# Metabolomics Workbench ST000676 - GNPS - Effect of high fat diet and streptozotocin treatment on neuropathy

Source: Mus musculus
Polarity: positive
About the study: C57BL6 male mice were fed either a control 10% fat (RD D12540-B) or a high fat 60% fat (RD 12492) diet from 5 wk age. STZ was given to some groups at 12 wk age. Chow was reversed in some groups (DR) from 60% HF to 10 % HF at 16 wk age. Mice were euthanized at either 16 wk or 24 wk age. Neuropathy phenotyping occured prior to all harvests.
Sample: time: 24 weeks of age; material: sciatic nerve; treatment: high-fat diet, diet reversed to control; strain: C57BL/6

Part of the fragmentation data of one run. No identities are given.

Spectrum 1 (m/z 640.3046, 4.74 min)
{"ms2": {"223.0515": 3,"272.2088": 3,"279.1148": 3,"280.1178": 4,"335.1774": 3,"336.1806": 5,"337.1837": 4,"454.1263": 6,"455.1291": 7,"509.1852": 4,"510.1885": 18,"511.1910": 23,"566.2512": 11,"567.2536": 28,"622.3134": 16,"623.3157": 100}}

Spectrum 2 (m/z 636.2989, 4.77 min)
{"ms2": {"337.1622": 5,"453.1250": 10,"509.1886": 43,"521.4528": 10,"563.2357": 3,"565.2236": 4,"565.2508": 7,"619.2896": 42,"621.3137": 100,"636.3044": 7}}

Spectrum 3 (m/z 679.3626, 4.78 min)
{"ms2": {"59.0631": 24,"509.1857": 2,"565.2454": 2,"621.3090": 11,"677.1981": 4,"679.3629": 100}}

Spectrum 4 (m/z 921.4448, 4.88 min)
{"ms2": {"301.1404": 23,"643.2923": 100,"921.4452": 91}}

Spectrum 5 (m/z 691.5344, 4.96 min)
{"ms2": {"184.0724": 14,"301.1398": 31,"413.2659": 100,"691.5369": 66}}

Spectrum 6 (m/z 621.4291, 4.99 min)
{"ms2": {"215.1431": 5,"223.0516": 16,"271.2076": 12,"279.1155": 16,"335.1766": 17,"377.0894": 3,"397.0630": 6,"433.1562": 6,"453.1234": 28,"509.1842": 100,"565.2476": 77,"621.4250": 27}}

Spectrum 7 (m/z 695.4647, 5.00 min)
{"ms2": {"71.0628": 10,"74.0985": 9,"580.5215": 6,"580.5405": 4,"622.3117": 3,"693.1860": 7,"693.3450": 4,"695.4554": 100}}

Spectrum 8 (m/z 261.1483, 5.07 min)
{"ms2": {"98.9760": 100,"99.9781": 8,"139.9999": 27,"140.0047": 4,"141.0140": 12,"142.0290": 8,"158.9901": 13,"159.0288": 33,"159.0422": 4,"159.9986": 4,"160.0075": 8,"160.0284": 10,"160.0405": 8,"197.9566": 9,"201.0592": 42}}

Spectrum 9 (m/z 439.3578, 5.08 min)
{"ms2": {"59.0640": 8,"88.1133": 5,"95.0878": 2,"155.0361": 1,"161.0142": 3,"365.3032": 1,"378.9391": 4,"398.3057": 2,"420.9317": 1,"421.4024": 4,"422.2634": 4,"439.3577": 100}}

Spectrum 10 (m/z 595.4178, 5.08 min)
{"ms2": {"59.0652": 27,"88.1160": 29,"104.1051": 18,"105.1084": 11,"184.0787": 75,"185.0697": 21,"317.1063": 18,"317.1225": 100,"459.3090": 22,"491.0262": 31}}

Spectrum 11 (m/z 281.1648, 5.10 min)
{"ms2": {"121.0270": 4,"122.0302": 4,"149.0225": 59,"150.0250": 79,"151.0273": 100,"205.0832": 3,"206.0875": 8,"207.0906": 19,"281.1654": 26}}

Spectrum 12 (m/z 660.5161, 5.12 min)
{"ms2": {"184.0721": 100,"643.4404": 4,"660.5109": 92}}

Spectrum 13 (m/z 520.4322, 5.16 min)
{"ms2": {"88.1134": 56,"89.0620": 2,"102.1292": 8,"155.1145": 7,"172.1432": 8,"347.2497": 5,"351.3053": 3,"391.2147": 2,"462.1078": 4,"476.2422": 3,"485.3703": 4,"502.3780": 3,"503.3047": 25,"520.4340": 100}}

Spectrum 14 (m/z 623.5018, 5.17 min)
{"ms2": {"119.0862": 6,"120.0893": 2,"280.1161": 1,"335.2548": 1,"336.2616": 1,"417.2004": 2,"437.1206": 1,"471.3528": 1,"472.3549": 2,"485.3346": 1,"486.3289": 2,"494.1857": 1,"494.2038": 1,"494.2226": 1,"510.1888": 3,"511.2016": 5,"519.8169": 1,"549.2628": 1,"550.2565": 4,"563.2150": 1,"566.2762": 1,"567.2559": 5,"605.3089": 1,"606.3301": 11,"606.4249": 21,"606.4720": 1,"623.5037": 100}}

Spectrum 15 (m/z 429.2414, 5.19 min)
{"ms2": {"59.0634": 2,"62.0620": 1,"88.1110": 1,"165.0863": 1,"367.3492": 1,"369.3553": 2,"380.3602": 1,"383.3319": 13,"384.3807": 23,"412.2557": 1,"412.3767": 1,"412.3931": 1,"412.4096": 1,"429.2382": 100}}

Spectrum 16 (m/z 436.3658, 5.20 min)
{"ms2": {"71.0858": 3,"113.1323": 3,"149.0214": 80,"167.0325": 14,"261.1469": 3,"279.1543": 8,"377.1285": 5,"391.2839": 100,"419.3120": 5}}

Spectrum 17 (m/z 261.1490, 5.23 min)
{"ms2": {"98.9726": 100,"98.9848": 31,"99.9782": 59,"140.0001": 34,"141.0069": 49,"158.9908": 23,"159.0302": 33,"159.9973": 39,"160.0169": 20,"160.0383": 7,"177.0725": 41,"201.0101": 88,"201.0625": 66,"219.0992": 31,"244.1227": 32}}

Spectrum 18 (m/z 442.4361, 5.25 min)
{"ms2": {"59.0623": 100,"88.1097": 13,"95.0847": 6,"102.1362": 20,"141.0899": 7,"284.1671": 5,"341.1736": 10,"393.3620": 34,"407.3475": 23,"425.2573": 35,"425.3066": 18,"425.3270": 6,"425.3459": 29,"425.4006": 53}}

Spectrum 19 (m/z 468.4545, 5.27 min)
{"ms2": {"59.0629": 30,"88.1148": 2,"102.1317": 2,"133.0779": 3,"177.1109": 2,"180.1745": 2,"283.1770": 14,"283.1974": 2,"380.3822": 4,"427.3496": 1,"433.3915": 2,"433.4114": 12,"450.4227": 7,"450.4468": 3,"450.4678": 1,"451.3489": 3,"451.3804": 2,"451.4104": 9,"451.4538": 8,"468.4494": 100}}

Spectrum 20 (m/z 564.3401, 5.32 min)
{"ms2": {"133.0830": 6,"203.1423": 6,"217.1527": 10,"219.1722": 100,"260.1599": 34,"263.1273": 14,"285.1682": 3,"346.1753": 66,"413.3272": 64,"529.3835": 27,"529.4122": 9,"547.2656": 3,"547.3286": 42,"547.3607": 12,"547.3895": 9,"547.4175": 70}}

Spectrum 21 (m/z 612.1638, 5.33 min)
{"ms2": {"207.0298": 11,"223.0645": 19,"225.0441": 3,"229.1383": 3,"266.9975": 2,"281.0494": 66,"297.0799": 52,"299.0702": 14,"355.0714": 66,"371.0970": 13,"373.0770": 18,"457.0081": 3,"487.0375": 2,"487.0625": 4,"590.4459": 2,"594.4661": 3,"595.1090": 4,"595.1342": 12,"595.2983": 9,"595.3442": 12,"608.4557": 8,"612.1608": 100}}

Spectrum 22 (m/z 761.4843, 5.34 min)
{"ms2": {"184.0719": 22,"185.0768": 4,"219.1746": 5,"575.5099": 12,"576.5056": 100,"620.4770": 3,"703.5561": 3}}

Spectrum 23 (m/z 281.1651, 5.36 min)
{"ms2": {"121.0278": 5,"122.0303": 4,"123.0345": 3,"149.0224": 60,"150.0256": 85,"151.0274": 100,"205.0832": 4,"206.0902": 7,"207.0913": 19,"281.1635": 26}}

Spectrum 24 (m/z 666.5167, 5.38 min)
{"ms2": {"184.0719": 4,"590.4552": 3,"608.4636": 76,"621.3460": 100,"649.3351": 3,"666.5183": 13}}

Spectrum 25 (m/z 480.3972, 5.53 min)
{"ms2": {"69.0710": 4,"88.0756": 4,"88.1130": 100,"89.1163": 45,"165.0927": 8,"167.9929": 22,"177.0874": 6,"339.2701": 8,"339.2893": 50,"371.1226": 8,"372.9779": 14,"392.2907": 8,"445.3660": 62,"445.4440": 12,"462.2347": 15,"462.2540": 14,"462.4199": 9,"463.3619": 43,"463.3834": 74,"463.4134": 23}}

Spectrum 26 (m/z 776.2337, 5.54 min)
{"ms2": {"184.0733": 5,"185.0734": 1,"207.0298": 1,"223.0627": 6,"266.9921": 3,"267.0085": 1,"281.0482": 11,"281.0747": 1,"297.0811": 6,"339.3000": 2,"341.0158": 6,"355.0663": 32,"371.0996": 27,"389.1026": 2,"415.0302": 1,"429.0872": 15,"445.1172": 14,"503.1046": 11,"503.1325": 2,"519.1451": 5,"571.4608": 1,"591.5330": 4,"593.4234": 1,"593.4578": 5,"717.4280": 1,"717.4396": 2,"717.4849": 1,"725.1586": 1,"741.1739": 12,"741.2175": 4,"776.2335": 100}}

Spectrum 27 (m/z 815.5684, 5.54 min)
{"ms2": {"184.0716": 9,"185.0757": 1,"219.1720": 21,"233.1890": 9,"599.4815": 1,"617.5908": 1,"626.5215": 4,"626.5494": 2,"629.5644": 1,"630.5392": 3,"632.5403": 1,"634.5795": 1,"635.5776": 1,"635.5967": 1,"661.5981": 1,"728.5325": 1,"755.5683": 1,"756.5058": 1,"797.6343": 7,"797.6979": 1,"798.5105": 3,"798.5415": 6,"815.5673": 100}}

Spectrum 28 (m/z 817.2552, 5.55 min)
{"ms2": {"59.0629": 6,"179.1053": 16,"184.0708": 10,"219.1720": 44,"220.1749": 6,"221.1794": 4,"233.1890": 2,"234.1949": 2,"318.1786": 3,"424.2080": 3,"470.2274": 13,"526.2955": 3,"564.3298": 4,"582.3582": 7,"632.3387": 6,"634.4452": 4,"636.5861": 5,"654.5974": 2,"659.4091": 2,"674.5259": 7,"688.3852": 4,"688.4052": 2,"688.4318": 2,"726.4491": 2,"744.4404": 9,"744.4943": 2,"757.4707": 2,"758.4149": 2,"758.4405": 5,"782.4941": 3,"782.5257": 3,"798.6277": 4,"799.6521": 6,"800.4941": 6,"800.5236": 36,"817.2566": 100}}

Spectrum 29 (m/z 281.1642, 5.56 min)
{"ms2": {"121.0296": 3,"149.0220": 59,"150.0254": 76,"151.0273": 100,"205.0873": 7,"206.0896": 9,"207.0898": 17,"281.1662": 22}}

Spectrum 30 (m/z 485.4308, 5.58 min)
{"ms2": {"59.0629": 24,"88.1128": 1,"256.2633": 2,"450.3951": 5,"468.4010": 5,"485.4297": 100}}

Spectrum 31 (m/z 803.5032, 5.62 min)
{"ms2": {"219.1732": 100,"220.1765": 87,"221.1795": 34,"730.4691": 8,"786.5319": 52}}

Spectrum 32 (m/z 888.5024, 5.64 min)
{"ms2": {"611.5377": 100,"806.5041": 38,"871.5679": 49,"888.5068": 13}}

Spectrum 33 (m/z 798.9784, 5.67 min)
{"ms2": {"149.0211": 17,"167.0315": 8,"184.0750": 4,"264.2682": 3,"279.1628": 9,"327.2852": 12,"391.2824": 100,"392.2879": 8,"613.5108": 59,"614.4846": 3,"614.5177": 22,"618.5864": 21,"683.5876": 7,"739.4843": 3,"741.5721": 7,"780.6232": 11,"780.6533": 13,"781.5225": 6,"781.6725": 6,"796.0968": 8}}

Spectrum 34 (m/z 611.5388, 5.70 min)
{"ms2": {"59.0624": 1,"327.0817": 1,"383.1392": 1,"439.2009": 7,"495.2636": 6,"551.3284": 21,"593.5485": 1,"609.5934": 1,"611.5405": 100}}

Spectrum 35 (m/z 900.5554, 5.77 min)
{"ms2": {"531.2222": 1,"601.5201": 3,"603.5366": 2,"717.4839": 11,"803.6120": 1,"840.4933": 1,"841.4821": 10,"900.5516": 100}}

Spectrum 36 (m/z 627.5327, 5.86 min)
{"ms2": {"119.0860": 1,"203.1786": 2,"267.2682": 1,"269.2271": 1,"341.3062": 20,"395.3146": 1,"420.3826": 2,"497.4139": 12,"609.4637": 5,"625.5325": 1,"627.5348": 100}}

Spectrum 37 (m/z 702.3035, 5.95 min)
{"ms2": {"184.0725": 100,"185.0740": 12,"282.2781": 10,"311.2549": 4,"313.2726": 5,"419.2573": 9,"420.2986": 3,"446.3010": 16,"561.5090": 4,"576.5060": 6,"685.4133": 4,"685.4501": 4}}

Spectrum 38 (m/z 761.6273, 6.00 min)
{"ms2": {"184.0736": 41,"185.0755": 4,"576.5062": 8,"620.5313": 7,"703.5766": 100}}

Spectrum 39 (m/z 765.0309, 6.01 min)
{"ms2": {"184.0728": 9,"337.2729": 6,"457.2030": 4,"520.5085": 2,"578.5252": 3,"579.5229": 15,"580.5297": 4,"603.5352": 64,"604.5366": 5,"623.5035": 73,"624.5066": 49,"703.5750": 3,"706.5417": 8,"707.5411": 4,"721.5176": 7,"739.4618": 5,"765.0321": 100}}

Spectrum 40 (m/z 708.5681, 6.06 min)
{"ms2": {"184.0727": 100,"185.0757": 38,"186.0771": 18,"706.2863": 5}}
